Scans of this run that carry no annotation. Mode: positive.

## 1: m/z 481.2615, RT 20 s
m/z (Th)	norm. int.
303.0074	5
337.1061	7
365.1024	10
481.2631	100

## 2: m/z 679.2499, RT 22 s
m/z (Th)	norm. int.
337.1028	46
338.1134	9
365.1347	100
366.1404	31

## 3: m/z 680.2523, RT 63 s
m/z (Th)	norm. int.
105.0389	5
243.1059	5
337.1020	81
338.1100	16
365.1330	100
366.1369	17
539.9288	5
579.8736	5

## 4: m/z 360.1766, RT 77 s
m/z (Th)	norm. int.
105.0333	100
106.0356	23
163.0757	51
169.0144	7
178.9142	5
178.9971	5
228.0270	4
238.8815	6
274.9256	7
277.9182	5
331.2169	15
332.2205	8

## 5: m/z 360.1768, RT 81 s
m/z (Th)	norm. int.
91.0523	6
105.0332	100
106.0424	8
123.0417	6
163.0735	72
164.9187	7
209.0416	6
211.0969	5
235.0831	6
250.9437	6
265.0231	6
296.2105	6
331.2084	9
333.2486	12

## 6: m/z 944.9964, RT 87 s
m/z (Th)	norm. int.
125.0307	20
137.1395	16
187.0998	23
233.0754	17
261.1207	22
337.1050	31
373.0746	14
632.2271	17
654.0897	19
664.4919	19
706.6234	14
742.0189	13
787.8506	15
945.0027	100

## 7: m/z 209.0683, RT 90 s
m/z (Th)	norm. int.
95.0889	9
105.0326	100
122.0605	10
128.0224	8
136.9309	10
144.9406	8
147.0475	9
149.0574	45
163.0834	7
165.0054	8
170.9640	7
172.9382	9
190.9544	12
202.0233	8

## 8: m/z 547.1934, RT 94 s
m/z (Th)	norm. int.
225.0394	6
233.0789	24
302.9261	5
305.1674	6
337.1036	100
338.1001	23
342.9648	5
368.7592	5
368.8540	5
406.3817	5
421.0822	5
424.0318	6
441.0710	6
513.9903	6

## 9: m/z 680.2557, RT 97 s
m/z (Th)	norm. int.
244.1019	6
337.1042	44
338.1093	5
363.2453	4
365.1351	100
366.1373	13
367.1331	6
482.9125	6
596.8140	4

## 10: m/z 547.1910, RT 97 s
m/z (Th)	norm. int.
192.8660	7
233.0781	10
234.0800	6
234.1068	8
273.0431	8
283.0210	7
337.1030	100
338.0717	7
338.1136	17
395.8768	6
418.7596	8
450.9485	6
517.1074	5
539.0435	6

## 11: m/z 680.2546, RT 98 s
m/z (Th)	norm. int.
243.1025	6
337.1041	45
338.1056	24
364.3517	4
365.1351	100
365.2007	7
366.1362	39
367.1411	4
389.8558	4
454.9598	4
555.0273	4
559.1016	5
576.8839	5
577.8461	4

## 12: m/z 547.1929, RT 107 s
m/z (Th)	norm. int.
125.9992	8
149.0586	11
220.0225	8
233.0766	23
234.0858	9
313.8948	7
337.1013	100
338.1045	15
339.1024	10
362.9869	7
420.0299	8
422.9535	7
434.7804	9
458.8726	7

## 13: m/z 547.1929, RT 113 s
m/z (Th)	norm. int.
183.1000	6
241.0906	7
250.9335	5
319.3764	6
337.1028	100
338.1074	20
361.0929	5
376.0777	5
396.9962	6
408.8033	5
423.8947	9
431.0767	5
443.7759	12
489.3123	6

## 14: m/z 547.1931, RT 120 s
m/z (Th)	norm. int.
167.0297	6
233.0788	14
254.0773	5
336.9687	6
337.1032	100
338.1032	18
413.9849	8
426.9604	7
431.9547	5
438.9901	5
460.9033	4
483.9008	5

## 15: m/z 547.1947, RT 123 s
m/z (Th)	norm. int.
151.9887	9
214.9175	8
233.0731	31
259.0473	6
331.2140	6
337.1051	100
338.1142	12
339.0988	9
371.0015	6
380.8378	5
406.1662	8
427.1120	9
442.8716	6
471.0909	5

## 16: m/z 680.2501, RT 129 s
m/z (Th)	norm. int.
163.0700	5
183.1014	5
252.1299	5
262.8972	5
337.1045	49
338.1153	13
365.1347	100
366.1389	9
366.2259	5
367.1432	5
465.7381	5
520.9850	6
597.8818	6
673.7889	5

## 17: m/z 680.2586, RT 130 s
m/z (Th)	norm. int.
320.0127	7
337.1021	47
338.0993	10
339.1074	11
342.8932	6
365.1363	100
366.1367	33
368.1352	5
384.8632	6
415.0212	6
502.8031	7
521.6471	9
544.8892	5
565.0662	6

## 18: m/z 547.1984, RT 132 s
m/z (Th)	norm. int.
105.0334	8
183.0997	7
233.0751	11
234.0817	14
243.9256	5
304.8618	6
335.1833	6
337.1017	100
338.1065	18
351.0591	8
366.1392	7
386.9444	6
476.7291	6
498.3581	6

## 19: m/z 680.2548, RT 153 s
m/z (Th)	norm. int.
173.0787	5
337.1011	42
338.1100	17
365.1343	100
366.1374	19
367.1374	5
437.1117	4
438.7613	5
573.8469	5
667.9960	5

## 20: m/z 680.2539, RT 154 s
m/z (Th)	norm. int.
337.1025	57
338.1081	8
339.1183	5
365.1361	100
366.1357	18

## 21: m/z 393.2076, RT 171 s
m/z (Th)	norm. int.
99.0804	12
135.1344	8
151.0358	8
176.0602	8
222.9855	6
223.0885	7
237.0422	8
251.9831	7
272.9916	9
281.0632	7
318.8651	8
328.1237	8
364.2098	7
393.2095	100

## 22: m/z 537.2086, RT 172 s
m/z (Th)	norm. int.
207.0612	5
207.0990	4
223.0915	12
235.0233	4
242.8992	5
297.0263	4
303.0863	5
320.1006	7
335.2514	4
337.1017	100
338.1041	21
353.0018	4
365.1358	5
446.2675	5

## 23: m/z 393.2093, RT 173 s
m/z (Th)	norm. int.
149.0213	10
151.0395	10
181.0461	7
192.9677	11
208.9239	7
219.0489	9
230.1347	6
240.0777	6
242.0964	6
298.0009	7
303.0831	10
304.0893	9
321.1165	7
393.2092	100

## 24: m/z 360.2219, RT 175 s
m/z (Th)	norm. int.
105.0337	100
106.0431	6
128.0325	5
159.0562	11
163.0753	25
176.9997	7
181.0532	6
200.9658	7
209.0468	5
215.0162	9
242.0873	8
250.0376	6
261.0586	5
323.2529	6

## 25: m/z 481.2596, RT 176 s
m/z (Th)	norm. int.
139.0384	9
152.0686	9
154.0604	7
163.0315	8
191.0258	11
191.0708	9
205.0387	8
280.0642	9
282.0789	7
283.1226	11
283.1501	11
337.1047	9
345.0374	9
481.2616	100

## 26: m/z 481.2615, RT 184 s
m/z (Th)	norm. int.
125.0205	3
149.0610	3
170.0966	4
197.0659	3
205.0885	4
225.0385	4
229.0899	4
229.9962	4
251.1232	10
257.1057	4
313.0630	4
317.0813	3
444.0410	4
481.2606	100

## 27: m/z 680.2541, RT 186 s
m/z (Th)	norm. int.
337.1032	50
338.1072	14
365.1347	100
366.1346	23

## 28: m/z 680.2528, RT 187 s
m/z (Th)	norm. int.
337.1056	44
338.1066	7
365.1343	100
366.1395	21

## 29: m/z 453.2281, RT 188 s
m/z (Th)	norm. int.
175.1143	5
365.1393	4
435.2206	100
436.2199	22
437.2253	4
451.2099	5
453.2307	72

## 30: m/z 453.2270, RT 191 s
m/z (Th)	norm. int.
140.0662	7
193.0432	8
241.1051	8
270.9364	7
292.0767	8
302.9179	8
307.1414	7
321.1224	10
364.1643	7
393.2018	13
435.2211	100
436.2168	8
451.2180	24
453.2274	92

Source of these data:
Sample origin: Homo sapiens
MS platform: maXis
Study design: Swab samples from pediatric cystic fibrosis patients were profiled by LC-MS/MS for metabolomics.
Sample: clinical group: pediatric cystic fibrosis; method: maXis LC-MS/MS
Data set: Pediatric CF samples
